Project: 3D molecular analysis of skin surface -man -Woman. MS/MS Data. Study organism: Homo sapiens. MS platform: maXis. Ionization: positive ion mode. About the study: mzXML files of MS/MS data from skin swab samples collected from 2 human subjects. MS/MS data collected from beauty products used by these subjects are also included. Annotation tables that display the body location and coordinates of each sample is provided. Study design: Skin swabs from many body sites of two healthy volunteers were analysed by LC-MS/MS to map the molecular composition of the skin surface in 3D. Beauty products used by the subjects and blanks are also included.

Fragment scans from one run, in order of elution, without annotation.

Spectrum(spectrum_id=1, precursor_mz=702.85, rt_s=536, moz=np.array([90.98, 105.16, 158.96, 202.49, 226.95, 227.04, 251.56, 252.88, 317.16, 358.03, 362.93, 365.12, 365.15, 385.38, 420.48, 430.54, 430.91, 431.91, 432.90, 434.46, 498.91, 499.91, 566.89, 582.87, 634.87, 634.91, 637.08, 657.92, 667.92, 671.41, 684.13, 684.86, 694.92, 699.92, 702.86, 702.98]), height=np.array([15, 12, 29, 15, 46, 17, 19, 12, 15, 15, 58, 17, 22, 14, 13, 12, 100, 16, 19, 14, 15, 20, 21, 18, 19, 11, 17, 13, 10, 18, 16, 14, 25, 22, 16, 13]))

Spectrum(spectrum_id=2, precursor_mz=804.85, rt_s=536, moz=np.array([100.78, 182.24, 196.69, 200.95, 226.95, 227.95, 272.17, 332.91, 348.21, 404.92, 430.92, 464.28, 469.33, 498.90, 566.87, 568.89, 614.45, 634.86, 692.84, 703.88, 753.72, 755.40, 762.83, 768.80, 770.85, 779.26, 779.30, 780.83, 783.87, 786.77, 800.87, 801.74, 801.85, 804.80, 804.86, 805.14]), height=np.array([38, 26, 27, 28, 100, 23, 28, 21, 20, 28, 30, 26, 21, 28, 20, 25, 33, 39, 35, 21, 22, 22, 22, 23, 28, 24, 35, 21, 21, 43, 30, 35, 25, 28, 56, 21]))

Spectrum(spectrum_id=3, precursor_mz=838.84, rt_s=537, moz=np.array([81.77, 121.58, 158.96, 217.90, 226.95, 227.96, 228.95, 229.49, 294.94, 362.93, 367.03, 430.91, 432.91, 438.18, 499.90, 552.36, 566.88, 656.03, 696.05, 702.87, 770.84, 779.77, 798.00, 799.23, 804.22, 804.82, 805.01, 807.83, 809.85, 824.72, 829.19, 835.82, 836.54, 836.91, 838.46, 838.83]), height=np.array([17, 11, 18, 11, 100, 9, 10, 10, 36, 42, 10, 39, 10, 9, 12, 11, 12, 10, 10, 30, 17, 11, 9, 12, 12, 11, 19, 11, 14, 15, 15, 10, 10, 12, 11, 50]))

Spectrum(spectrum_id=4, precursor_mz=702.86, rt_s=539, moz=np.array([104.62, 158.97, 223.09, 226.95, 228.95, 248.93, 263.13, 294.94, 305.20, 306.20, 362.92, 363.93, 365.14, 430.91, 431.38, 431.74, 431.90, 432.92, 464.36, 498.88, 501.09, 566.89, 592.84, 634.86, 634.90, 670.93, 685.55, 686.55, 686.91, 689.11, 699.97, 700.05, 700.38, 700.48, 702.86, 703.19]), height=np.array([13, 19, 11, 100, 11, 13, 11, 13, 18, 20, 14, 12, 22, 33, 9, 12, 14, 9, 12, 28, 10, 59, 13, 17, 18, 9, 10, 14, 14, 11, 16, 21, 11, 15, 16, 16]))

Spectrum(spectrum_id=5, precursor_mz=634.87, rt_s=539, moz=np.array([88.52, 90.98, 106.82, 122.23, 142.00, 144.51, 149.79, 158.97, 160.97, 226.95, 227.95, 229.69, 238.36, 275.05, 294.93, 362.93, 362.98, 363.92, 365.13, 366.75, 428.89, 430.92, 430.96, 431.91, 464.23, 498.90, 566.88, 588.44, 592.84, 631.44, 631.58, 632.44, 633.16, 633.22, 633.36, 634.87]), height=np.array([17, 19, 15, 29, 14, 19, 19, 24, 18, 55, 19, 14, 17, 18, 40, 59, 23, 21, 15, 19, 16, 100, 25, 19, 17, 24, 16, 21, 20, 17, 15, 21, 19, 27, 18, 17]))

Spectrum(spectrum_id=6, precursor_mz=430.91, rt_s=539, moz=np.array([122.21, 132.63, 143.07, 157.39, 158.97, 159.96, 171.84, 175.87, 184.10, 191.90, 201.16, 218.39, 226.95, 227.25, 227.95, 228.95, 249.17, 294.93, 296.98, 297.28, 320.86, 344.91, 362.90, 362.92, 362.93, 364.91, 386.86, 393.75, 395.39, 429.12, 431.25]), height=np.array([11, 14, 4, 13, 20, 10, 18, 9, 13, 12, 3, 9, 100, 4, 12, 9, 12, 27, 15, 12, 9, 13, 6, 3, 8, 9, 9, 14, 5, 15, 7]))

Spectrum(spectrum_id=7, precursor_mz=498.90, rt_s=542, moz=np.array([91.59, 106.96, 130.53, 154.14, 158.97, 176.20, 224.90, 226.74, 226.95, 227.30, 227.53, 227.96, 228.95, 229.63, 229.70, 230.14, 233.09, 294.93, 295.94, 321.99, 360.31, 362.93, 363.94, 388.85, 392.46, 393.30, 430.90, 430.93, 432.24, 432.97, 476.40, 497.15]), height=np.array([11, 10, 9, 10, 9, 14, 10, 11, 100, 4, 5, 6, 8, 4, 8, 4, 4, 13, 14, 4, 9, 20, 8, 5, 3, 5, 8, 7, 6, 7, 7, 12]))

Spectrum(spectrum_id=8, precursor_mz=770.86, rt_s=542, moz=np.array([158.97, 226.95, 227.95, 228.97, 233.03, 270.99, 294.94, 349.21, 362.92, 363.93, 390.30, 415.00, 430.92, 431.90, 486.89, 490.24, 490.41, 498.90, 502.89, 504.10, 566.89, 577.98, 622.30, 634.88, 635.89, 702.87, 707.84, 728.47, 740.02, 745.51, 767.14, 768.43, 769.14, 770.68, 770.78, 770.85]), height=np.array([40, 44, 25, 28, 26, 25, 52, 17, 100, 34, 19, 27, 39, 27, 32, 21, 28, 90, 15, 17, 24, 22, 28, 36, 20, 37, 17, 14, 26, 33, 25, 25, 18, 15, 17, 23]))

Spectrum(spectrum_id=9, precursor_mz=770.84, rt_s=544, moz=np.array([108.17, 120.11, 136.53, 142.11, 158.96, 179.23, 209.98, 226.95, 227.95, 230.41, 260.77, 296.95, 300.11, 333.14, 336.92, 362.88, 362.93, 430.92, 438.21, 498.89, 500.91, 564.73, 566.83, 566.88, 568.89, 634.88, 695.39, 702.87, 703.87, 728.26, 748.75, 757.26, 767.67, 768.34, 770.52, 770.85]), height=np.array([10, 11, 11, 14, 26, 10, 15, 100, 16, 13, 11, 13, 12, 12, 11, 14, 25, 26, 13, 16, 13, 10, 11, 11, 11, 52, 12, 26, 22, 12, 11, 15, 11, 14, 16, 20]))

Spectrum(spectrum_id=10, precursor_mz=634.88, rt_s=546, moz=np.array([143.00, 158.97, 193.02, 226.91, 226.95, 227.95, 229.14, 275.12, 311.29, 344.12, 362.93, 368.83, 375.32, 430.57, 430.91, 431.07, 431.93, 432.91, 453.58, 470.65, 474.87, 498.90, 499.91, 500.92, 524.83, 566.83, 566.88, 598.90, 631.40, 631.48, 631.57, 632.43, 632.48, 632.88, 634.87, 635.12]), height=np.array([10, 42, 13, 14, 100, 9, 10, 14, 11, 14, 40, 10, 13, 15, 50, 17, 11, 10, 13, 10, 15, 51, 12, 10, 14, 9, 28, 11, 10, 10, 9, 9, 9, 9, 38, 10]))

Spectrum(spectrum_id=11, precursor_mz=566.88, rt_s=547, moz=np.array([90.98, 132.53, 133.27, 158.96, 226.11, 226.72, 226.95, 228.95, 243.62, 294.94, 296.10, 296.73, 362.92, 363.93, 364.95, 376.28, 381.30, 408.02, 409.96, 412.91, 430.65, 430.91, 430.99, 431.91, 471.73, 490.91, 498.91, 499.89, 500.44, 524.81, 563.44, 563.92, 564.56, 566.89, 567.28]), height=np.array([9, 5, 6, 26, 8, 8, 51, 6, 5, 16, 11, 6, 19, 10, 5, 10, 10, 8, 4, 6, 10, 100, 10, 13, 7, 10, 21, 7, 8, 6, 4, 13, 10, 14, 5]))

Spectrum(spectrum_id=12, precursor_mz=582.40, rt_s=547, moz=np.array([110.01, 133.22, 240.85, 241.12, 268.96, 278.35, 302.22, 307.90, 379.89, 429.93, 430.90, 444.86, 446.88, 448.90, 469.91, 470.53, 511.34, 515.89, 517.39, 535.90, 570.20, 570.89, 579.91, 580.22, 582.21, 582.40, 582.56, 582.62]), height=np.array([13, 6, 14, 17, 13, 13, 13, 10, 9, 6, 16, 9, 18, 16, 16, 8, 9, 9, 18, 9, 7, 13, 12, 14, 12, 100, 13, 9]))

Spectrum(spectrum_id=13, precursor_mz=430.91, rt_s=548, moz=np.array([90.98, 94.98, 97.12, 105.67, 117.15, 158.97, 182.89, 187.54, 189.76, 198.52, 225.45, 225.52, 226.95, 227.26, 227.53, 227.95, 228.35, 273.05, 293.11, 294.54, 294.94, 312.16, 339.48, 343.66, 361.31, 362.93, 363.93, 386.86, 388.84, 428.26, 428.33, 429.24, 429.30, 430.91, 431.26, 431.28]), height=np.array([9, 9, 8, 6, 8, 19, 9, 9, 4, 9, 5, 9, 100, 3, 7, 6, 9, 5, 8, 10, 14, 9, 7, 7, 9, 54, 8, 8, 9, 5, 9, 5, 7, 9, 5, 8]))

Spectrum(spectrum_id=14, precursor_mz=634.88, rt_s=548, moz=np.array([123.02, 158.96, 159.96, 226.95, 227.95, 261.11, 271.26, 272.03, 290.91, 294.94, 306.91, 311.28, 317.09, 332.50, 342.88, 362.92, 363.69, 363.94, 424.37, 430.91, 430.96, 473.27, 498.84, 498.91, 499.89, 566.89, 568.89, 599.87, 600.42, 631.45, 631.57, 632.14, 632.42, 632.56, 632.75, 634.87]), height=np.array([26, 23, 22, 41, 25, 19, 13, 14, 23, 21, 14, 27, 19, 24, 21, 100, 10, 29, 12, 63, 17, 15, 14, 19, 9, 38, 21, 21, 21, 12, 24, 13, 9, 19, 23, 11]))

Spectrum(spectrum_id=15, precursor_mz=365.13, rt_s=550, moz=np.array([105.03, 148.31, 158.96, 170.12, 171.30, 184.88, 207.87, 212.52, 226.89, 226.95, 227.00, 227.65, 228.95, 231.50, 235.00, 294.95, 295.08, 320.86, 322.88, 324.17, 337.92, 349.84, 355.86, 361.99, 363.16, 365.14, 365.20, 365.26]), height=np.array([16, 13, 58, 17, 11, 16, 6, 18, 7, 55, 7, 13, 17, 9, 5, 16, 5, 18, 12, 15, 21, 10, 7, 4, 6, 100, 18, 13]))

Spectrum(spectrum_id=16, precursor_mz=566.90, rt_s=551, moz=np.array([158.96, 168.76, 204.48, 226.95, 227.95, 230.08, 235.10, 272.30, 281.10, 294.94, 308.50, 320.87, 351.21, 362.92, 363.23, 363.92, 364.94, 367.16, 392.92, 425.00, 428.72, 430.15, 430.91, 431.44, 431.91, 432.94, 456.84, 497.40, 498.89, 565.27, 566.52, 566.87]), height=np.array([22, 25, 23, 45, 18, 13, 21, 17, 18, 57, 19, 24, 12, 76, 10, 16, 14, 19, 12, 7, 10, 16, 100, 8, 12, 22, 14, 16, 13, 13, 14, 25]))

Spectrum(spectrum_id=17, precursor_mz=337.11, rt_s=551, moz=np.array([97.10, 112.66, 139.03, 180.44, 188.12, 198.18, 202.63, 226.21, 233.22, 235.14, 242.58, 268.27, 295.21, 295.78, 303.31, 321.31, 325.76, 328.65, 335.18, 335.26, 336.77, 337.11, 337.16, 337.21, 337.35]), height=np.array([24, 28, 15, 22, 12, 14, 16, 23, 17, 20, 13, 21, 10, 18, 15, 18, 5, 28, 18, 26, 24, 100, 18, 19, 19]))

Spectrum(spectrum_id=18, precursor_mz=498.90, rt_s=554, moz=np.array([75.73, 81.49, 84.60, 92.60, 106.74, 133.82, 158.96, 184.89, 189.97, 210.39, 211.34, 225.03, 225.15, 226.87, 226.95, 226.98, 227.69, 227.95, 228.95, 252.87, 294.94, 312.16, 320.86, 333.27, 360.23, 362.93, 362.96, 430.91, 497.24, 497.36]), height=np.array([12, 10, 8, 12, 14, 17, 25, 10, 12, 4, 4, 8, 9, 10, 100, 8, 5, 12, 10, 10, 12, 12, 10, 11, 12, 29, 9, 17, 11, 12]))

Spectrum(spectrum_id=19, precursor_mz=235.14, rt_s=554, moz=np.array([161.50, 165.16, 187.56, 193.28, 223.94, 232.24, 233.12, 235.13, 235.17, 235.46]), height=np.array([23, 15, 18, 11, 23, 15, 10, 100, 4, 6]))

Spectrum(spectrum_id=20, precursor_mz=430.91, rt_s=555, moz=np.array([83.30, 89.42, 116.21, 118.65, 151.50, 158.97, 182.79, 214.51, 226.95, 227.95, 228.03, 228.55, 228.96, 229.94, 269.39, 285.77, 294.94, 297.67, 340.23, 347.21, 362.93, 363.93, 364.92, 364.95, 366.21, 373.17, 379.22, 428.15, 428.25, 429.27, 429.32, 430.75, 430.92, 431.26]), height=np.array([7, 5, 10, 9, 10, 12, 12, 7, 100, 12, 15, 6, 9, 6, 11, 6, 8, 3, 5, 7, 68, 7, 7, 12, 9, 11, 5, 4, 12, 18, 16, 8, 6, 9]))

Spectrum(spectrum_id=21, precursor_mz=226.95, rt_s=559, moz=np.array([90.98, 122.84, 143.96, 158.96, 160.96, 188.07, 190.16, 204.00, 225.14]), height=np.array([43, 5, 28, 100, 34, 41, 31, 24, 23]))

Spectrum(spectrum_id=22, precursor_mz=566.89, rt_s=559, moz=np.array([96.96, 115.82, 133.76, 158.96, 226.88, 226.95, 227.22, 227.29, 227.71, 227.87, 228.96, 229.48, 262.01, 291.12, 294.94, 299.20, 300.24, 333.97, 340.67, 362.74, 362.93, 401.68, 430.91, 431.91, 432.84, 432.92, 434.29, 435.42, 497.33, 498.90, 563.55, 564.39, 564.57, 565.23, 566.58, 566.89]), height=np.array([8, 7, 7, 22, 7, 53, 5, 6, 4, 7, 5, 5, 7, 5, 10, 6, 4, 7, 4, 7, 49, 5, 100, 11, 8, 6, 8, 5, 7, 13, 7, 8, 7, 6, 5, 17]))

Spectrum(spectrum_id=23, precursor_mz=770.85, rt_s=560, moz=np.array([86.24, 86.32, 137.16, 158.96, 226.95, 227.96, 228.98, 294.95, 310.91, 337.11, 362.92, 365.14, 379.73, 430.91, 442.87, 498.91, 560.16, 566.90, 589.86, 592.82, 604.38, 634.88, 635.88, 702.87, 703.88, 729.48, 734.69, 750.81, 756.70, 758.30, 767.49, 767.77, 767.89, 768.19, 770.62, 770.86]), height=np.array([10, 10, 15, 22, 100, 9, 12, 14, 10, 9, 32, 9, 13, 22, 9, 19, 9, 21, 10, 9, 9, 38, 25, 26, 12, 11, 9, 15, 13, 17, 11, 10, 15, 11, 9, 37]))

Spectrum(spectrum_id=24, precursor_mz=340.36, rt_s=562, moz=np.array([96.23, 112.11, 128.10, 142.12, 299.20, 303.00, 322.18, 338.11, 340.36]), height=np.array([10, 20, 26, 20, 24, 20, 25, 35, 100]))

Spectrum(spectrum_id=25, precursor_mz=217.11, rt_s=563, moz=np.array([163.55, 170.33, 200.14, 213.90, 215.09, 216.95, 217.10, 217.14, 217.24, 217.27]), height=np.array([19, 3, 23, 3, 27, 25, 100, 14, 7, 6]))

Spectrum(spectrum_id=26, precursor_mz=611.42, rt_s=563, moz=np.array([200.95, 226.95, 227.97, 294.95, 320.86, 327.00, 334.30, 336.96, 337.10, 355.05, 362.92, 378.20, 384.69, 401.40, 430.90, 442.88, 467.13, 472.81, 472.90, 473.91, 474.58, 474.95, 496.26, 540.86, 540.88, 540.90, 588.37, 608.28, 608.42, 609.39, 609.90, 611.42, 611.62]), height=np.array([13, 15, 9, 11, 12, 11, 7, 13, 10, 7, 9, 9, 6, 7, 11, 9, 5, 9, 13, 11, 6, 8, 13, 12, 8, 11, 12, 9, 10, 9, 8, 100, 9]))

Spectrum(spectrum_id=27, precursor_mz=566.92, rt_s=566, moz=np.array([77.01, 88.09, 116.89, 158.96, 226.45, 226.88, 226.95, 227.60, 239.02, 294.95, 309.15, 325.29, 327.78, 337.33, 351.28, 362.93, 363.94, 376.48, 429.50, 430.17, 430.91, 431.69, 431.92, 432.91, 444.15, 497.38, 498.89, 499.90, 530.76, 564.20, 566.79, 566.89]), height=np.array([8, 12, 14, 65, 10, 4, 53, 4, 13, 10, 8, 9, 13, 7, 12, 45, 8, 8, 4, 8, 100, 5, 17, 23, 10, 5, 30, 9, 14, 8, 10, 13]))

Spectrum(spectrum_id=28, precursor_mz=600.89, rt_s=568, moz=np.array([116.15, 158.96, 160.17, 167.71, 175.21, 179.47, 181.62, 191.06, 194.99, 226.95, 264.15, 306.91, 362.92, 378.90, 400.88, 430.88, 430.92, 431.92, 434.46, 450.32, 462.82, 464.90, 489.77, 498.91, 531.86, 566.89, 598.41, 598.48, 598.82, 598.88, 599.38, 600.56, 600.63, 601.19]), height=np.array([29, 86, 14, 19, 16, 20, 20, 31, 16, 100, 23, 19, 58, 21, 15, 23, 56, 20, 14, 22, 21, 32, 26, 26, 13, 32, 28, 20, 13, 14, 26, 29, 21, 13]))

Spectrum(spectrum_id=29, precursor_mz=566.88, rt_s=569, moz=np.array([83.21, 90.98, 102.05, 111.41, 155.60, 158.96, 159.97, 200.96, 202.58, 210.29, 215.02, 226.95, 293.99, 294.94, 295.95, 340.81, 354.34, 360.90, 361.42, 362.93, 363.93, 364.94, 366.90, 381.28, 412.87, 428.90, 430.91, 431.93, 434.86, 456.94, 467.30, 498.90, 509.35, 529.82, 543.30, 564.10]), height=np.array([8, 7, 8, 7, 9, 30, 7, 9, 10, 8, 7, 100, 7, 15, 8, 10, 10, 9, 10, 96, 12, 11, 11, 8, 8, 9, 44, 13, 7, 11, 9, 14, 9, 10, 11, 10]))

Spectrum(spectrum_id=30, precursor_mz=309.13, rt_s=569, moz=np.array([106.95, 174.94, 211.15, 262.15, 306.97, 307.15, 307.19, 307.23, 307.29, 309.13]), height=np.array([36, 16, 23, 15, 29, 24, 35, 32, 24, 100]))

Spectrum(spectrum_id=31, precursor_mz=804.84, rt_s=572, moz=np.array([82.90, 139.82, 158.96, 163.62, 173.76, 226.95, 232.92, 294.95, 298.90, 362.93, 363.39, 430.92, 431.92, 469.33, 499.90, 524.85, 566.90, 622.29, 737.36, 750.81, 753.48, 762.49, 768.52, 770.88, 771.35, 775.83, 781.35, 784.83, 785.50, 800.75, 801.53, 802.54, 802.72, 802.76, 804.84, 805.18]), height=np.array([21, 26, 18, 18, 18, 100, 24, 33, 19, 29, 18, 58, 21, 26, 18, 19, 26, 20, 29, 23, 26, 21, 27, 23, 24, 28, 35, 25, 37, 25, 29, 18, 20, 20, 50, 28]))

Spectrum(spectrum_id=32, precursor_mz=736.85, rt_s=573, moz=np.array([86.59, 90.98, 91.00, 185.09, 195.32, 226.95, 227.95, 243.95, 277.84, 301.13, 352.85, 362.92, 368.84, 430.91, 432.91, 454.29, 498.91, 533.51, 566.88, 567.89, 568.91, 603.42, 624.62, 661.46, 669.88, 690.24, 716.48, 726.11, 733.25, 733.55, 733.66, 734.54, 736.52, 736.58, 736.64, 736.77]), height=np.array([19, 20, 17, 25, 27, 100, 20, 30, 18, 18, 19, 38, 23, 39, 19, 22, 41, 19, 64, 18, 17, 24, 20, 17, 24, 21, 33, 18, 35, 18, 19, 30, 18, 28, 18, 28]))

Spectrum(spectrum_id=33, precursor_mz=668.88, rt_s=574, moz=np.array([158.97, 165.71, 226.95, 228.96, 283.26, 294.95, 311.30, 362.92, 362.98, 364.95, 365.95, 366.17, 369.21, 397.24, 430.91, 430.96, 498.90, 499.91, 531.00, 554.32, 566.88, 580.88, 599.40, 634.88, 636.42, 645.83, 646.71, 648.45, 661.29, 665.49, 666.59, 666.68, 667.15, 667.32, 668.66, 669.15]), height=np.array([20, 19, 100, 19, 18, 16, 23, 23, 21, 16, 20, 18, 15, 18, 16, 17, 30, 16, 14, 14, 16, 15, 18, 17, 18, 14, 24, 20, 20, 16, 22, 25, 15, 17, 17, 38]))

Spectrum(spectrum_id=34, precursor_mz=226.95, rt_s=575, moz=np.array([87.35, 99.33, 145.95, 158.96, 161.72, 169.05, 174.04, 196.95, 211.13, 211.16, 226.94, 227.17]), height=np.array([26, 17, 26, 100, 5, 25, 21, 22, 25, 23, 22, 25]))

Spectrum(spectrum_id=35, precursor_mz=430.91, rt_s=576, moz=np.array([98.62, 122.11, 143.95, 151.37, 157.33, 158.96, 160.39, 182.08, 184.89, 192.90, 196.69, 225.14, 226.81, 226.86, 226.95, 227.32, 227.96, 230.85, 256.25, 263.22, 294.95, 362.93, 363.94, 429.32, 431.19, 431.25]), height=np.array([6, 9, 11, 4, 8, 10, 10, 8, 9, 13, 6, 5, 5, 12, 100, 5, 6, 9, 4, 4, 11, 22, 21, 8, 9, 6]))

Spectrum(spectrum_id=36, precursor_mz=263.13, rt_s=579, moz=np.array([138.89, 219.85, 222.17, 225.02, 261.02, 261.13, 261.37, 263.13, 263.19]), height=np.array([28, 19, 28, 24, 48, 46, 31, 100, 27]))

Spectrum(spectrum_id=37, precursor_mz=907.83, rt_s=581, moz=np.array([78.43, 112.61, 124.69, 153.90, 158.96, 226.95, 311.29, 429.33, 430.92, 431.92, 451.38, 498.90, 499.90, 500.92, 513.86, 515.89, 517.93, 540.77, 566.88, 571.48, 615.91, 634.86, 634.93, 635.88, 637.94, 702.85, 770.86, 838.83, 873.29, 875.09, 878.93, 894.84, 904.68, 905.15, 905.59, 905.99]), height=np.array([11, 10, 11, 11, 58, 100, 10, 10, 19, 11, 10, 24, 10, 11, 11, 11, 10, 12, 36, 12, 11, 20, 13, 13, 11, 32, 41, 10, 13, 12, 12, 10, 10, 12, 11, 16]))

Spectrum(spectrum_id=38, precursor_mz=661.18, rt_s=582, moz=np.array([158.96, 211.10, 216.93, 226.96, 250.88, 252.88, 257.07, 283.27, 308.28, 309.28, 337.10, 345.41, 365.13, 374.98, 389.02, 440.23, 461.33, 479.31, 489.88, 495.30, 498.90, 522.05, 523.94, 524.80, 591.51, 592.81, 595.50, 613.40, 619.43, 657.62, 658.13, 658.46, 658.52, 658.77, 661.18, 661.50]), height=np.array([32, 39, 38, 30, 31, 38, 29, 38, 31, 24, 26, 31, 36, 36, 34, 27, 25, 39, 26, 42, 27, 34, 34, 27, 25, 26, 31, 31, 31, 33, 100, 35, 25, 30, 50, 27]))

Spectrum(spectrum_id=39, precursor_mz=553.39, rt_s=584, moz=np.array([90.29, 135.05, 171.09, 178.98, 208.54, 226.95, 257.13, 277.18, 280.97, 283.89, 285.08, 294.93, 310.02, 312.94, 313.18, 313.22, 314.17, 352.87, 352.90, 362.93, 404.69, 419.52, 420.87, 430.91, 450.76, 452.78, 472.88, 515.22, 528.50, 533.19, 549.94, 550.61, 551.33, 551.62, 553.31, 553.39]), height=np.array([11, 9, 9, 9, 9, 13, 7, 9, 7, 7, 6, 8, 7, 8, 18, 13, 7, 8, 7, 11, 6, 10, 8, 8, 13, 6, 8, 6, 10, 11, 8, 16, 15, 21, 8, 100]))

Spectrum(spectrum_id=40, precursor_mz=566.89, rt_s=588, moz=np.array([123.12, 148.46, 155.30, 158.96, 158.97, 158.98, 159.97, 171.52, 205.40, 226.95, 227.96, 293.98, 294.94, 329.16, 351.01, 362.65, 362.93, 363.93, 364.93, 365.14, 366.18, 370.01, 401.77, 430.84, 430.91, 431.91, 432.12, 432.92, 497.32, 498.90, 499.39, 501.07, 505.07, 564.37, 565.29, 566.88]), height=np.array([11, 15, 16, 13, 8, 17, 20, 12, 26, 100, 20, 17, 36, 17, 21, 20, 76, 31, 16, 21, 12, 7, 19, 9, 59, 16, 6, 15, 12, 20, 15, 7, 7, 10, 14, 17]))
